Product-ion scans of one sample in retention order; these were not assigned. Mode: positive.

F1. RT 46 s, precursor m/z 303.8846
280.871 (100), 226.894 (73), 172.862 (59), 303.883 (42), 281.875 (39), 215.905 (34), 228.897 (32), 298.874 (26), 179.983 (26), 131.935 (24), 248.874 (21), 297.899 (21), 231.894 (21), 208.882 (20), 263.884 (20), 274.902 (19), 238.951 (18), 299.875 (15), 299.892 (15), 297.868 (14), 278.908 (14), 289.907 (14), 278.878 (13), 189.865 (12), 269.984 (12), 301.184 (12), 231.025 (11), 274.866 (10)

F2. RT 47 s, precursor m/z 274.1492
91.041 (100), 156.089 (24), 233.006 (23), 215.003 (22), 187.967 (20), 208.887 (16), 99.076 (16), 200.026 (13), 195.021 (10), 244.887 (7)

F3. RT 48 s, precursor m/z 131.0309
131.031 (100), 113.964 (23), 112.964 (19), 115.896 (5)

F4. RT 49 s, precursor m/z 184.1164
133.085 (100), 167.136 (28), 177.983 (27), 125.027 (26), 127.072 (25), 141.959 (24), 113.965 (23), 159.971 (21), 100.073 (18), 143.104 (18), 160.967 (18)

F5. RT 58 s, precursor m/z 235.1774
235.180 (100), 217.104 (27), 86.095 (21), 218.111 (11), 199.132 (7), 164.975 (7), 102.054 (6), 173.100 (6), 219.191 (6), 208.000 (4), 172.873 (3)

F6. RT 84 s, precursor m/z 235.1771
235.179 (100), 86.095 (13), 225.069 (6), 96.995 (5), 217.107 (5), 201.158 (5), 150.087 (4), 190.018 (3), 218.105 (3)

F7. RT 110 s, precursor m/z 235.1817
235.178 (100), 217.104 (14), 97.064 (7), 218.112 (7), 190.129 (6), 211.935 (6), 113.965 (5), 173.083 (4), 86.100 (2)

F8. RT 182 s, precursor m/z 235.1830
235.180 (100), 86.098 (17), 173.134 (5), 210.947 (5), 117.093 (4), 131.971 (4), 116.984 (4), 217.100 (4), 228.957 (3), 199.129 (3), 233.270 (2), 163.067 (2)

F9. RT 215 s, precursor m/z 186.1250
163.113 (100), 181.124 (41), 164.113 (29), 170.053 (23), 107.051 (22), 157.108 (21), 159.007 (18), 135.079 (16), 142.079 (14), 102.967 (12), 170.079 (11), 165.100 (9)

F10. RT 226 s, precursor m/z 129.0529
129.051 (100), 128.072 (44), 129.098 (35), 128.104 (29)

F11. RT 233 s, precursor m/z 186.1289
186.131 (100), 163.114 (68), 181.124 (42), 93.039 (16), 161.097 (15), 181.947 (15), 125.032 (12), 177.011 (12), 182.124 (12), 145.928 (11), 169.119 (11), 170.092 (11), 181.971 (9)

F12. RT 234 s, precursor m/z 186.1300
163.115 (100), 145.109 (21), 93.037 (19), 163.004 (16), 101.042 (15), 182.125 (15), 111.040 (14), 181.129 (13), 145.928 (13), 153.006 (13), 139.984 (13), 141.056 (11), 163.944 (10), 169.075 (10), 168.008 (5), 164.157 (5)

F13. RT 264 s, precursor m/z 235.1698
86.098 (100), 164.121 (44), 217.112 (44), 191.018 (41), 229.993 (37), 181.162 (28), 158.993 (25), 201.110 (24), 217.082 (24), 219.103 (22)

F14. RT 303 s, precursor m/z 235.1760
217.109 (100), 86.098 (97), 173.957 (57), 190.021 (48), 113.057 (46), 192.945 (46), 219.210 (39), 192.024 (36), 125.031 (33), 188.099 (33), 111.042 (29), 149.128 (28), 222.942 (14)

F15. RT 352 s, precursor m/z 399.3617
296.293 (100), 399.356 (24), 297.296 (20)

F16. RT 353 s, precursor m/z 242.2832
242.281 (100), 218.046 (12), 225.222 (12), 161.145 (8), 205.155 (6)

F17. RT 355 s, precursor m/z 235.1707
86.099 (100), 125.037 (51), 225.069 (31), 163.085 (29), 111.114 (27), 180.109 (22), 158.172 (5)

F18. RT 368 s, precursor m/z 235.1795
235.178 (100), 86.098 (18), 156.076 (6), 203.125 (4)

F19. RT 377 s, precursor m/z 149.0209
149.022 (100), 126.974 (8)

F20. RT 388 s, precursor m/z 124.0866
124.087 (100), 123.089 (18), 123.043 (9), 124.158 (4), 124.039 (3)

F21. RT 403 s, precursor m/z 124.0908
84.046 (100)

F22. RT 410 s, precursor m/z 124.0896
124.086 (100), 82.029 (7), 83.052 (7)

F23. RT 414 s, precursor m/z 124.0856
124.086 (100), 107.060 (3)

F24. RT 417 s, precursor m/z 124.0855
124.087 (100), 124.036 (10), 123.042 (6), 123.093 (6), 123.111 (5), 124.165 (2)

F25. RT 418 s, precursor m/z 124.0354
124.036 (100), 99.032 (12)

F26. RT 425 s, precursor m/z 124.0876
124.088 (100), 83.063 (6)

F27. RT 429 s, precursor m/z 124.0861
124.086 (100), 123.090 (17), 124.034 (8), 123.060 (4)

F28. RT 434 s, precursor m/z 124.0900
124.087 (100), 84.045 (4)

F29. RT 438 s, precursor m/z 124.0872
124.087 (100), 107.059 (1)

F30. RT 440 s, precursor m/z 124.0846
124.087 (100), 120.849 (2)

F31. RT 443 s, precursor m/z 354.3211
354.322 (100), 331.304 (73), 332.306 (27), 195.105 (15), 186.191 (14), 313.300 (13), 279.159 (11), 137.101 (10), 113.079 (9), 217.203 (9), 289.251 (9), 333.296 (9), 211.046 (9), 313.009 (8), 147.079 (8), 121.053 (7), 131.087 (7), 153.000 (6), 349.304 (6), 335.126 (5), 233.106 (4), 334.057 (4), 196.942 (4)

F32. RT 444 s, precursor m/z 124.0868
124.087 (100), 108.056 (3)

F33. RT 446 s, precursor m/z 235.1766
235.180 (100), 86.098 (24), 120.985 (5), 115.077 (5)

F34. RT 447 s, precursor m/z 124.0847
124.087 (100), 115.962 (3)

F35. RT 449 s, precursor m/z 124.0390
124.087 (100), 124.037 (11), 123.091 (8)

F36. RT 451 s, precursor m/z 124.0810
124.086 (100), 124.038 (20), 123.090 (20)

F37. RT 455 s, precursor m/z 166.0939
166.098 (100), 124.088 (37), 147.113 (10), 125.085 (9), 85.042 (9), 120.078 (7)

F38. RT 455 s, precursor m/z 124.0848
124.086 (100), 124.038 (11), 123.096 (5), 124.160 (1)

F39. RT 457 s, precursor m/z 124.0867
124.087 (100), 124.035 (13), 123.092 (6), 123.117 (2)

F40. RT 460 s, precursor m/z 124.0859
124.087 (100), 112.799 (1)

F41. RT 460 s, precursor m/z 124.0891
124.087 (100), 124.036 (13), 123.088 (4), 123.258 (1), 124.500 (1)

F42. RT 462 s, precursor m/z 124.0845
124.086 (100), 124.036 (14), 123.091 (7)

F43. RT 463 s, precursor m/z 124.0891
124.087 (100), 124.037 (19), 123.089 (4), 123.059 (2)

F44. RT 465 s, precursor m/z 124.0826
124.086 (100), 107.065 (2), 107.048 (2)

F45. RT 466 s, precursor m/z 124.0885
124.086 (100), 116.971 (1)

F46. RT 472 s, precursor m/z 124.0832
124.086 (100), 107.058 (2)

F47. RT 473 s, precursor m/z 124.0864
124.086 (100), 95.052 (3)

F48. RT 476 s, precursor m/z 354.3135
354.318 (100), 331.302 (80), 332.306 (30), 313.289 (10), 349.310 (9), 165.093 (9), 133.100 (8), 333.306 (8), 231.217 (7), 164.117 (6), 131.090 (6), 227.035 (6), 167.125 (6), 125.133 (6), 314.294 (6), 107.053 (6), 113.072 (6), 211.043 (6), 95.021 (5), 115.060 (5), 85.104 (5), 169.144 (5), 222.057 (5), 247.074 (5), 145.103 (5), 215.090 (5), 231.134 (5), 253.298 (5)

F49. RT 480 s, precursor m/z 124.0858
124.087 (100), 101.946 (1)

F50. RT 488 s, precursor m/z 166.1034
124.086 (100), 105.069 (98), 125.083 (95), 126.072 (79), 85.039 (66)

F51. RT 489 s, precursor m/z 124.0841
124.087 (100), 124.036 (11), 123.099 (3), 123.076 (2), 123.123 (1)

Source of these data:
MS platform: maXis
Study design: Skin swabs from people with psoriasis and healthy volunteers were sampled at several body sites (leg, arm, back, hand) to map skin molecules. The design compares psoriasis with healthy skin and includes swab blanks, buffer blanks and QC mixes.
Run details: run type: blank
Study: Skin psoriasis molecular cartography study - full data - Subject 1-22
